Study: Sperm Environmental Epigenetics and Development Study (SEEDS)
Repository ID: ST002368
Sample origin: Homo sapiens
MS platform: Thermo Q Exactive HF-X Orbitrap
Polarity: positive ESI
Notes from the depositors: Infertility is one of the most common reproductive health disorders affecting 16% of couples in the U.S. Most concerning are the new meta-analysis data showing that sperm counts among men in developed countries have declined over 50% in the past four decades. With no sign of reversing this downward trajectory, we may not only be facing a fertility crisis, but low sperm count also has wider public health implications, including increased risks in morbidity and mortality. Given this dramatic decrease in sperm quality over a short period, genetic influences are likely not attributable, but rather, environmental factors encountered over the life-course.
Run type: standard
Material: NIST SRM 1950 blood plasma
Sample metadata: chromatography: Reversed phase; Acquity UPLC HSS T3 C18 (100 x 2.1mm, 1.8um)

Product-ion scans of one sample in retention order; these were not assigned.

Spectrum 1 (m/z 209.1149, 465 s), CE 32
72.938 (15), 84.960 (66), 90.948 (10), 114.982 (12), 130.979 (19), 132.995 (27), 144.980 (8), 148.990 (17), 149.015 (9), 158.975 (28), 162.996 (11), 176.984 (100), 183.913 (9), 209.117 (91)

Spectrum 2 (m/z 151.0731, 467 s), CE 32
56.942 (16), 72.937 (36), 74.953 (16), 86.953 (37), 88.932 (9), 88.968 (59), 90.948 (16), 102.948 (17), 104.963 (100), 118.943 (13), 118.979 (24), 122.974 (7), 132.958 (8), 136.990 (10)

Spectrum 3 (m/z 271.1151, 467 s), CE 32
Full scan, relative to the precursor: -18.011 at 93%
84.960 (47), 162.899 (16), 177.041 (19), 197.078 (35), 200.917 (58), 228.913 (52), 256.908 (80), 257.031 (21), 257.905 (39), 271.114 (100)

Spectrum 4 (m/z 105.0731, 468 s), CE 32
53.039 (4), 55.935 (4), 56.943 (12), 60.081 (4), 61.085 (5), 72.937 (100), 73.047 (30), 79.054 (3), 86.953 (10), 88.933 (3), 90.948 (40), 91.057 (29), 102.947 (12), 105.070 (20)

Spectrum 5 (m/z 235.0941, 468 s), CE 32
84.960 (16), 145.018 (9), 179.108 (11), 188.968 (14), 189.044 (13), 190.969 (9), 202.985 (10), 203.061 (17), 204.987 (8), 207.054 (19), 209.810 (7), 220.985 (20), 221.077 (21), 235.091 (100)

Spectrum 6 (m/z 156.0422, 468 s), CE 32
91.904 (43), 92.901 (99), 92.949 (28), 113.019 (37), 114.022 (18), 123.930 (31), 124.927 (91), 128.067 (32), 128.105 (14), 141.013 (14), 141.941 (29), 142.018 (23), 142.938 (95), 156.042 (100)

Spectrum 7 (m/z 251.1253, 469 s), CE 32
84.959 (9), 98.984 (9), 174.954 (14), 188.970 (70), 192.966 (7), 193.084 (7), 204.964 (11), 206.980 (100), 218.979 (57), 219.055 (8), 220.996 (14), 222.974 (9), 236.991 (64), 237.071 (7)

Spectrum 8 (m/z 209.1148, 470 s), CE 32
72.937 (13), 84.960 (55), 90.947 (7), 91.054 (16), 114.984 (14), 130.979 (19), 132.995 (21), 144.984 (10), 148.991 (16), 158.973 (29), 162.994 (10), 176.984 (100), 194.992 (12), 209.117 (88)

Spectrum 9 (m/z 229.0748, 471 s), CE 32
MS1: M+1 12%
56.965 (4), 91.054 (3), 152.933 (3), 166.944 (3), 168.927 (4), 169.928 (4), 182.942 (6), 186.930 (6), 196.920 (5), 196.958 (4), 197.048 (25), 204.939 (6), 212.983 (3), 215.059 (100)

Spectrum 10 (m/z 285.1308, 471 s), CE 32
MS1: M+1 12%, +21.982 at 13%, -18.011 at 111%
84.960 (30), 123.042 (37), 137.059 (20), 197.080 (35), 211.092 (22), 238.874 (12), 256.881 (10), 285.128 (100)

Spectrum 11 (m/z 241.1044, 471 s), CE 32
84.960 (8), 105.033 (26), 183.912 (100), 201.922 (31), 203.942 (8), 211.028 (7), 212.986 (12), 219.934 (7), 223.161 (7), 227.025 (30), 227.937 (33), 229.003 (31), 229.918 (9), 241.106 (99)

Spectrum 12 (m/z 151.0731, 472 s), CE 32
56.942 (14), 72.937 (32), 74.953 (15), 86.953 (35), 88.933 (9), 88.968 (55), 90.948 (14), 102.948 (17), 104.963 (100), 118.943 (12), 118.979 (27), 122.974 (8), 132.958 (9), 136.989 (9)

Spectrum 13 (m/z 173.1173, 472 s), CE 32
80.945 (8), 94.961 (3), 96.963 (2), 98.956 (5), 112.971 (5), 116.966 (3), 126.986 (2), 130.982 (6), 138.987 (2), 141.003 (15), 144.998 (3), 156.997 (7), 159.013 (100), 160.014 (4)

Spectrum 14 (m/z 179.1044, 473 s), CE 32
72.937 (29), 84.960 (100), 90.948 (27), 102.970 (24), 104.963 (28), 104.984 (24), 116.962 (27), 118.943 (17), 132.958 (50), 132.979 (37), 133.016 (28), 150.969 (16), 161.012 (63), 179.105 (34)

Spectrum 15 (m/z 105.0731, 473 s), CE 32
53.039 (4), 55.935 (3), 56.942 (11), 61.084 (4), 72.937 (100), 73.047 (25), 79.055 (3), 86.954 (9), 88.932 (3), 90.948 (37), 91.058 (20), 102.947 (12), 103.055 (4), 105.070 (21)

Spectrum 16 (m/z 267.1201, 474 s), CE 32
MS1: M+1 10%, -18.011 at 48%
84.960 (23), 130.066 (68), 131.069 (27), 193.083 (100), 221.035 (21), 253.056 (70)

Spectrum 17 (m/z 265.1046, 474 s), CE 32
84.960 (38), 121.104 (23), 130.066 (55), 190.985 (19), 191.065 (21), 202.986 (89), 205.087 (20), 208.882 (29), 220.997 (100), 232.925 (19), 232.997 (49), 237.908 (25), 251.006 (29), 265.106 (75)

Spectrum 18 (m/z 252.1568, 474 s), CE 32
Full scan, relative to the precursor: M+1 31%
52.061 (25), 84.960 (100), 121.126 (27), 189.970 (56), 207.982 (74), 219.980 (51), 237.909 (59), 237.992 (52), 238.945 (44)

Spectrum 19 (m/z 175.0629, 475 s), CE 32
82.942 (6), 84.960 (7), 98.960 (17), 100.952 (3), 118.964 (8), 128.985 (3), 130.065 (20), 132.979 (10), 142.950 (4), 142.999 (3), 146.995 (6), 158.991 (5), 160.960 (4), 161.010 (100)

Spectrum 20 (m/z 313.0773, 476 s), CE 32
91.054 (22), 149.024 (11), 181.084 (5), 183.171 (3), 192.923 (3), 265.017 (7), 266.995 (3), 281.049 (21), 283.029 (17), 297.048 (6), 299.061 (100)

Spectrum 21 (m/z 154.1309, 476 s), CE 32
89.906 (11), 90.903 (45), 90.948 (5), 95.009 (9), 99.003 (9), 106.944 (7), 108.959 (12), 113.019 (100), 121.935 (5), 122.929 (38), 123.003 (13), 127.035 (6), 140.940 (36), 141.014 (58)

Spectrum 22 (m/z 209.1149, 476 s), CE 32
72.938 (13), 84.960 (70), 90.948 (11), 105.033 (50), 114.985 (16), 130.979 (27), 132.996 (20), 144.983 (11), 148.991 (17), 158.974 (28), 162.995 (11), 176.983 (94), 181.036 (12), 209.117 (100)

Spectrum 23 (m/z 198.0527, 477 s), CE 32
55.935 (34), 105.935 (100), 107.933 (29), 127.957 (37), 133.961 (30), 145.967 (70), 149.961 (45), 151.966 (84), 159.985 (37), 163.979 (45), 168.978 (36), 169.976 (27), 177.996 (30), 184.970 (54)

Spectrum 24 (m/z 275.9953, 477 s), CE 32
84.960 (64), 105.034 (100), 247.218 (73), 261.902 (95)

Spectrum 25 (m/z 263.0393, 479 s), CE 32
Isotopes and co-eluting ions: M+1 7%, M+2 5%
80.945 (14), 84.960 (10), 98.956 (4), 105.034 (43), 116.966 (10), 174.900 (10), 190.872 (4), 192.912 (5), 208.885 (6), 231.012 (29), 248.911 (11), 248.968 (9), 249.023 (100), 263.040 (3)

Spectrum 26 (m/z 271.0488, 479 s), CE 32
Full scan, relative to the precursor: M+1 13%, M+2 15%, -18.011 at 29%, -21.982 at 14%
84.959 (25), 105.034 (31), 160.991 (27), 179.001 (60), 197.012 (100), 197.076 (8), 200.916 (23), 201.915 (8), 215.024 (9), 225.005 (39), 225.993 (13), 228.916 (12), 243.015 (10), 256.907 (33)

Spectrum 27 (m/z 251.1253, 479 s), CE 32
80.948 (6), 84.960 (7), 98.985 (8), 105.034 (19), 174.953 (9), 188.969 (55), 192.966 (9), 193.086 (7), 202.988 (5), 204.965 (8), 206.980 (100), 218.979 (45), 220.996 (12), 236.991 (68)

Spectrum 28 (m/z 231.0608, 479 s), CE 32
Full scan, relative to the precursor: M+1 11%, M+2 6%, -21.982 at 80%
84.960 (14), 105.034 (100), 116.968 (3), 144.998 (4), 169.011 (5), 171.012 (4), 174.901 (6), 185.006 (7), 192.913 (7), 198.982 (10), 199.026 (16), 199.066 (4), 203.019 (14), 217.039 (50)

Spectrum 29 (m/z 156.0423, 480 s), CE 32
90.903 (18), 91.904 (42), 92.901 (80), 92.950 (23), 104.948 (13), 113.020 (35), 114.023 (13), 123.931 (35), 124.928 (89), 128.068 (35), 141.941 (22), 142.019 (18), 142.938 (81), 156.042 (100)

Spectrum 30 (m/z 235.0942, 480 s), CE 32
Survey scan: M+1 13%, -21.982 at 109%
84.960 (9), 91.958 (4), 100.938 (4), 188.970 (7), 189.045 (8), 207.054 (6), 220.907 (4), 220.982 (5), 235.093 (100)

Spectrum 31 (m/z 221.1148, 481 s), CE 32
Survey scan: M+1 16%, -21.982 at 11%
84.960 (31), 90.977 (21), 144.994 (10), 161.012 (22), 163.006 (23), 175.006 (7), 179.027 (7), 181.883 (5), 207.014 (16), 221.115 (100)

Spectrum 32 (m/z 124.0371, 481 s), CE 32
59.930 (9), 78.997 (5), 92.901 (22), 92.949 (7), 93.013 (18), 96.043 (15), 97.007 (12), 107.944 (6), 108.941 (9), 109.965 (12), 110.957 (6), 111.023 (81), 112.039 (11), 124.039 (100)

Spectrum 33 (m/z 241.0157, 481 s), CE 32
55.935 (11), 84.960 (14), 105.034 (100), 106.038 (11), 183.913 (98), 194.999 (16), 201.923 (31), 203.936 (11), 208.987 (15), 213.009 (11), 226.958 (12), 227.020 (50), 227.939 (32), 229.000 (59)

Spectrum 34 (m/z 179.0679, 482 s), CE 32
72.937 (29), 84.960 (100), 90.948 (25), 102.970 (20), 104.962 (29), 104.984 (28), 116.964 (20), 118.943 (21), 132.959 (63), 132.980 (46), 133.016 (25), 150.969 (20), 161.012 (62), 179.066 (75)

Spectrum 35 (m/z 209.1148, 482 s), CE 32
56.965 (17), 72.937 (10), 84.960 (62), 90.947 (9), 105.034 (8), 114.984 (9), 130.979 (25), 132.995 (19), 148.990 (15), 151.007 (11), 158.974 (26), 176.985 (100), 195.002 (46), 209.117 (87)

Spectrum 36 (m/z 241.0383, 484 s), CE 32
56.965 (15), 105.034 (16), 176.986 (27), 183.024 (8), 183.912 (30), 194.998 (100), 199.018 (12), 201.922 (8), 209.004 (10), 213.008 (97), 227.015 (50), 227.938 (10), 229.000 (17), 241.039 (14)

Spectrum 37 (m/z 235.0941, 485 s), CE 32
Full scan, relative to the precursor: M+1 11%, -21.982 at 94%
70.939 (6), 76.905 (6), 84.959 (9), 102.055 (9), 188.970 (11), 189.043 (8), 202.983 (10), 206.974 (7), 207.054 (10), 220.908 (10), 220.992 (11), 235.091 (100)

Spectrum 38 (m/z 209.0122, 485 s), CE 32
56.965 (44), 84.960 (50), 90.948 (8), 114.985 (11), 118.943 (8), 130.979 (14), 132.996 (25), 148.990 (11), 151.007 (14), 158.974 (20), 169.017 (15), 176.985 (75), 194.966 (9), 195.002 (100)

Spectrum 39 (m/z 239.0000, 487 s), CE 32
84.959 (15), 178.998 (7), 194.974 (57), 197.012 (9), 206.957 (7), 207.015 (14), 207.099 (7), 209.068 (9), 211.027 (9), 212.981 (9), 224.979 (36), 225.045 (100), 227.022 (33), 239.001 (7)

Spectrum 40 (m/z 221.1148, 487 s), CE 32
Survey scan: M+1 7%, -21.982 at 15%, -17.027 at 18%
84.960 (13), 90.977 (8), 161.012 (9), 163.006 (8), 175.007 (3), 179.024 (3), 207.015 (10), 208.980 (4), 221.116 (100)

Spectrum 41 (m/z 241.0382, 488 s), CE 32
56.965 (15), 84.960 (15), 105.034 (36), 171.034 (18), 183.913 (100), 189.044 (25), 195.000 (42), 201.921 (30), 209.117 (19), 213.008 (46), 227.017 (63), 227.937 (30), 229.001 (45), 241.036 (34)

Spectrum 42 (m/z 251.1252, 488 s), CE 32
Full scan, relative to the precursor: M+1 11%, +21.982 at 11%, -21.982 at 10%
98.985 (5), 163.110 (9), 174.955 (6), 188.970 (31), 192.966 (6), 202.985 (5), 204.966 (4), 206.980 (49), 218.979 (27), 220.994 (6), 233.117 (6), 236.947 (4), 236.992 (36), 251.128 (100)

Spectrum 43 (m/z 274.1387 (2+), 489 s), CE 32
84.960 (19), 183.913 (33), 202.874 (21), 203.873 (24), 203.911 (31), 219.869 (22), 221.886 (25), 242.930 (19), 259.903 (72), 260.900 (38), 266.937 (19), 274.137 (41), 302.825 (19), 525.280 (100)

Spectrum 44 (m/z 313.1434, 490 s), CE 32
65.923 (3), 91.054 (28), 149.023 (17), 176.074 (3), 181.082 (4), 220.199 (3), 265.018 (5), 267.001 (5), 281.053 (23), 283.030 (17), 297.047 (8), 299.062 (100), 300.064 (4)

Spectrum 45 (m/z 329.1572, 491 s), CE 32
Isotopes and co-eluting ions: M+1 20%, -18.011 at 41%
61.017 (14), 98.985 (60), 125.895 (15), 183.063 (26), 197.079 (51), 219.018 (15), 315.884 (15), 329.158 (100)

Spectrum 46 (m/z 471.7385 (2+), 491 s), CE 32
86.097 (100), 87.100 (4), 110.072 (24), 132.102 (41), 159.092 (6), 173.127 (4), 245.184 (6), 296.149 (12), 306.122 (6), 324.142 (18), 680.284 (16), 681.273 (5), 698.281 (10), 811.363 (5)

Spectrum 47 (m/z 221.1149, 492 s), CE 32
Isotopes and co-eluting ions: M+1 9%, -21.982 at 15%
84.959 (30), 90.977 (20), 104.107 (5), 118.978 (6), 132.958 (6), 157.018 (5), 160.925 (6), 161.013 (19), 163.006 (16), 175.004 (7), 179.022 (8), 207.012 (16), 208.980 (6), 221.117 (100)

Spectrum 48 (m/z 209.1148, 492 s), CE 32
72.937 (9), 84.960 (69), 90.948 (8), 114.984 (13), 118.945 (7), 130.980 (18), 132.995 (25), 144.982 (9), 148.990 (14), 158.973 (30), 162.994 (15), 176.984 (100), 194.996 (18), 209.116 (93)

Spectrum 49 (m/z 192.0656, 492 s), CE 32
67.935 (8), 83.930 (17), 90.948 (7), 101.940 (7), 102.948 (9), 105.935 (9), 127.956 (44), 132.958 (10), 144.959 (14), 145.967 (100), 146.059 (7), 159.947 (10), 163.977 (53), 177.957 (32)

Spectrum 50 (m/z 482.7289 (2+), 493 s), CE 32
86.097 (7), 110.071 (100), 296.150 (8), 303.807 (6), 324.147 (6), 419.857 (10), 420.849 (6), 426.194 (6), 467.908 (10), 482.730 (100), 512.268 (7), 641.308 (7), 714.306 (5), 827.395 (17)

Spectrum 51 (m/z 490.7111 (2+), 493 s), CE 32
87.901 (9), 110.072 (29), 128.061 (9), 302.797 (12), 368.621 (13), 434.168 (36), 434.676 (12), 490.712 (100)

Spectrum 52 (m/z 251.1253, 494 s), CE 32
84.960 (10), 98.984 (15), 140.975 (5), 174.954 (9), 188.969 (64), 192.965 (9), 204.966 (13), 206.980 (100), 207.980 (7), 218.981 (53), 220.996 (13), 222.973 (7), 236.948 (7), 236.990 (66)

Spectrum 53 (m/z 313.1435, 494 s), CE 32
79.969 (3), 91.054 (24), 149.023 (11), 159.015 (2), 202.870 (3), 265.022 (3), 267.000 (4), 281.051 (19), 283.032 (14), 297.044 (6), 299.062 (100)

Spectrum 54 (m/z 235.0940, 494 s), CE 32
84.960 (100), 92.954 (39), 98.975 (44), 102.054 (45), 126.154 (43), 160.061 (37), 163.029 (42), 188.970 (55), 189.044 (55), 202.984 (57), 207.057 (92), 220.904 (69), 220.990 (76)

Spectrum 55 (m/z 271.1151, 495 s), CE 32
52.983 (18), 84.960 (80), 182.912 (20), 200.918 (66), 201.918 (20), 228.913 (29), 256.908 (100), 257.039 (29), 257.905 (34)

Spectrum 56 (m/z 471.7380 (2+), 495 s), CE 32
70.303 (35), 86.096 (100), 132.102 (48), 138.631 (41), 195.686 (31), 289.149 (37)

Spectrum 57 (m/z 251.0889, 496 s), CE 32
84.959 (8), 98.985 (6), 161.011 (6), 174.954 (12), 188.969 (57), 192.965 (11), 204.964 (11), 206.980 (79), 218.980 (41), 220.997 (7), 222.976 (7), 233.075 (8), 236.991 (60), 251.088 (100)

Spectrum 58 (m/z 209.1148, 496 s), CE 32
72.937 (12), 84.960 (69), 90.948 (10), 114.983 (9), 130.980 (23), 132.995 (20), 144.979 (9), 148.991 (16), 158.974 (22), 162.995 (10), 176.984 (92), 177.014 (8), 177.089 (40), 209.117 (100)

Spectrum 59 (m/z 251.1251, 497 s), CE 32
80.948 (7), 84.960 (13), 98.985 (8), 159.014 (9), 173.012 (8), 174.955 (9), 188.969 (51), 192.965 (12), 193.086 (9), 204.966 (7), 206.980 (100), 218.980 (52), 220.997 (8), 236.993 (68)

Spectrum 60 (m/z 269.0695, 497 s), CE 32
56.965 (11), 84.960 (10), 97.941 (7), 123.041 (7), 139.074 (11), 193.055 (33), 211.065 (100), 229.075 (18), 237.047 (27), 240.915 (10), 255.052 (88)

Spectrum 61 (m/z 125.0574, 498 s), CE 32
69.033 (2), 78.997 (6), 79.055 (3), 81.071 (3), 82.065 (3), 92.901 (22), 92.949 (6), 93.013 (20), 97.008 (10), 107.086 (4), 108.045 (6), 108.942 (10), 110.957 (8), 111.023 (100)

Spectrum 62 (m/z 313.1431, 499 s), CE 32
54.972 (2), 57.070 (2), 84.961 (3), 91.054 (26), 149.024 (13), 265.020 (7), 281.050 (22), 283.030 (11), 297.046 (7), 298.984 (4), 299.000 (2), 299.061 (100), 300.066 (4)

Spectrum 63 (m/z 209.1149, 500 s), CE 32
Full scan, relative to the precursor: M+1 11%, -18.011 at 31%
72.937 (10), 84.960 (49), 90.948 (7), 114.983 (11), 116.962 (6), 130.979 (14), 132.995 (19), 144.981 (6), 148.990 (10), 158.974 (20), 176.984 (69), 177.015 (7), 177.089 (96), 209.115 (100)

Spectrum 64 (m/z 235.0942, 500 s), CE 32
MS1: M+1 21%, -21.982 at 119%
84.959 (100), 163.028 (58), 188.967 (48), 189.046 (87), 189.083 (41), 202.983 (40), 207.055 (85), 220.988 (82)

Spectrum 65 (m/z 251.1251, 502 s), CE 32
84.960 (8), 98.984 (12), 159.015 (6), 173.011 (7), 174.956 (11), 188.969 (55), 192.965 (7), 204.965 (10), 206.980 (100), 218.980 (46), 220.997 (13), 222.976 (6), 226.893 (5), 236.992 (73)

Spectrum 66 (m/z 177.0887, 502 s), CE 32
72.937 (4), 84.960 (100), 90.948 (4), 98.986 (5), 100.958 (9), 102.970 (8), 114.984 (3), 130.980 (8), 132.995 (7), 144.995 (5), 148.990 (4), 149.014 (3), 158.974 (3), 163.001 (4)

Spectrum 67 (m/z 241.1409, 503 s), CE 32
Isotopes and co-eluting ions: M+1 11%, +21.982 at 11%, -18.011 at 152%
84.960 (6), 105.033 (12), 177.089 (43), 183.912 (42), 201.923 (14), 209.070 (4), 209.115 (100), 219.935 (3), 226.921 (4), 227.021 (14), 227.937 (15), 229.001 (17), 229.919 (3), 241.143 (48)

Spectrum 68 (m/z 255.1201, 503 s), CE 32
80.948 (4), 84.960 (14), 139.072 (8), 196.919 (9), 198.926 (4), 214.923 (4), 223.062 (6), 223.130 (4), 225.045 (9), 227.028 (11), 240.939 (24), 241.038 (11), 241.945 (4), 255.120 (100)

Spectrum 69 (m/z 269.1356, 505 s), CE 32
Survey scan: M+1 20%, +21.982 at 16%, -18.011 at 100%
80.947 (7), 84.960 (18), 139.073 (9), 210.949 (7), 269.139 (100)

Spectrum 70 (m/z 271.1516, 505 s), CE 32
84.960 (18), 135.043 (7), 171.064 (8), 197.080 (5), 200.917 (17), 201.916 (7), 218.892 (7), 228.911 (9), 256.906 (32), 257.905 (11), 271.155 (100)

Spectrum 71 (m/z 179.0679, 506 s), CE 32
72.937 (38), 84.960 (100), 90.948 (27), 102.970 (26), 104.963 (40), 104.985 (26), 116.963 (29), 118.943 (20), 132.958 (72), 132.980 (51), 133.017 (29), 150.968 (20), 161.012 (54), 179.066 (50)

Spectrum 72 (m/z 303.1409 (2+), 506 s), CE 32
73.695 (19), 172.570 (21), 216.876 (22), 230.776 (23), 270.919 (58), 274.856 (42), 288.925 (100), 481.837 (23), 583.293 (64)

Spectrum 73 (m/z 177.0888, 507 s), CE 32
72.937 (4), 84.960 (100), 90.948 (4), 98.987 (5), 100.958 (9), 102.970 (9), 114.984 (4), 130.980 (9), 131.002 (3), 132.995 (8), 144.995 (5), 148.990 (4), 158.975 (3), 163.003 (4)

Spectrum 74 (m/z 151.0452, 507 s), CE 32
56.942 (14), 72.937 (32), 74.953 (11), 86.953 (31), 88.932 (9), 88.968 (47), 89.940 (6), 90.948 (15), 102.948 (17), 104.963 (100), 118.943 (9), 118.979 (26), 122.974 (10), 136.990 (11)

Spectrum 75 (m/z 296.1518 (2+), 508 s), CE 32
177.864 (7), 195.877 (11), 201.865 (10), 213.887 (11), 225.888 (8), 251.866 (7), 263.902 (7), 281.051 (12), 281.914 (23), 283.031 (15), 296.152 (100), 299.062 (62), 569.316 (59), 570.318 (14)

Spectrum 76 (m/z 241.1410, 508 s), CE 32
84.960 (12), 105.034 (23), 177.089 (36), 183.912 (100), 196.921 (12), 201.922 (38), 203.938 (12), 209.115 (86), 211.026 (10), 226.922 (11), 227.020 (29), 227.937 (33), 229.000 (31), 229.918 (9)

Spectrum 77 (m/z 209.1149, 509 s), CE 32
72.938 (13), 84.960 (66), 99.081 (12), 114.984 (16), 130.979 (24), 131.001 (8), 132.995 (19), 144.981 (10), 148.990 (17), 158.974 (29), 162.993 (9), 176.984 (100), 177.087 (43), 209.117 (89)

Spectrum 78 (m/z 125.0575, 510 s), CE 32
78.997 (8), 79.055 (3), 82.065 (2), 92.901 (25), 92.950 (4), 93.013 (23), 97.008 (13), 97.065 (3), 97.077 (2), 108.045 (8), 108.941 (10), 110.913 (3), 110.957 (9), 111.023 (100)

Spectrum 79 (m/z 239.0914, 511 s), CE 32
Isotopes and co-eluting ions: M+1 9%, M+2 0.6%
133.065 (2), 147.081 (3), 165.055 (5), 175.075 (3), 179.070 (99), 193.086 (100), 193.116 (2), 221.081 (17), 225.041 (3), 239.089 (58)

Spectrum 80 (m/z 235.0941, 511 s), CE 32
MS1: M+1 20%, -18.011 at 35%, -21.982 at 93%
58.961 (5), 84.961 (11), 102.055 (6), 145.017 (5), 152.949 (5), 188.970 (5), 189.046 (7), 206.980 (6), 207.056 (10), 217.081 (5), 220.986 (9), 228.941 (5), 235.090 (100)

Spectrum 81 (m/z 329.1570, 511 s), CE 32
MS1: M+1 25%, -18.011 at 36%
98.984 (64), 174.993 (16), 183.062 (16), 197.079 (18), 202.874 (16), 255.119 (25), 287.039 (17), 297.877 (28), 329.157 (100)

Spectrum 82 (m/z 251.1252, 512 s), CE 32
84.959 (11), 98.985 (8), 173.010 (8), 174.954 (11), 188.970 (59), 192.964 (11), 193.085 (10), 204.965 (10), 206.937 (9), 206.979 (100), 218.980 (44), 220.998 (9), 236.992 (67), 251.128 (92)

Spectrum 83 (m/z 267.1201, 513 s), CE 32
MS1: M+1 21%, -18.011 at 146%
82.858 (100), 93.249 (92)

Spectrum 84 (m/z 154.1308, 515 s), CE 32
89.906 (14), 90.903 (58), 90.947 (6), 95.008 (10), 99.003 (9), 106.944 (10), 108.959 (12), 113.019 (100), 121.932 (6), 122.929 (44), 123.003 (13), 127.035 (8), 140.940 (45), 141.014 (52)

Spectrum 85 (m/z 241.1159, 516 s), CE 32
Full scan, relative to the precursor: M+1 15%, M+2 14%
84.960 (3), 105.034 (11), 177.089 (3), 183.912 (37), 201.922 (14), 209.115 (12), 213.922 (3), 219.933 (4), 226.919 (3), 227.022 (11), 227.938 (12), 229.002 (11), 229.917 (4), 241.114 (100)

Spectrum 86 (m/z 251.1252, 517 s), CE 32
58.963 (4), 84.960 (7), 98.984 (7), 159.014 (6), 174.954 (8), 188.969 (53), 192.965 (11), 202.985 (8), 204.966 (7), 206.980 (99), 218.981 (47), 220.998 (8), 236.992 (60), 251.128 (100)

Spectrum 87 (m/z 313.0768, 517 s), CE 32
84.959 (3), 91.054 (33), 118.131 (4), 149.024 (16), 224.085 (3), 265.022 (4), 266.874 (3), 266.995 (4), 281.053 (20), 283.031 (16), 296.954 (6), 297.045 (5), 298.983 (3), 299.062 (100)

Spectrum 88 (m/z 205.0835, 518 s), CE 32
84.960 (11), 127.956 (24), 144.994 (7), 145.967 (39), 149.023 (11), 159.946 (18), 163.977 (14), 172.987 (23), 176.981 (9), 177.957 (51), 187.001 (11), 190.997 (100), 191.972 (50), 205.084 (18)

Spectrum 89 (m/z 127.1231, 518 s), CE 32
79.013 (3), 80.993 (6), 82.065 (5), 84.081 (5), 95.008 (17), 99.003 (14), 100.074 (3), 109.026 (3), 111.022 (4), 113.019 (100), 127.122 (3)

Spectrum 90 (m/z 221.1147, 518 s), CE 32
56.966 (4), 84.960 (23), 90.976 (11), 118.979 (5), 120.927 (4), 144.994 (8), 161.012 (19), 163.006 (19), 175.006 (14), 179.023 (6), 188.969 (6), 207.012 (12), 221.115 (100)

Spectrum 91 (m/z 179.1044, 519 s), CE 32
72.937 (37), 84.960 (100), 90.948 (35), 102.970 (27), 104.963 (37), 104.984 (33), 116.963 (35), 132.959 (73), 132.980 (65), 133.016 (22), 146.974 (24), 150.970 (26), 161.013 (61), 179.107 (29)
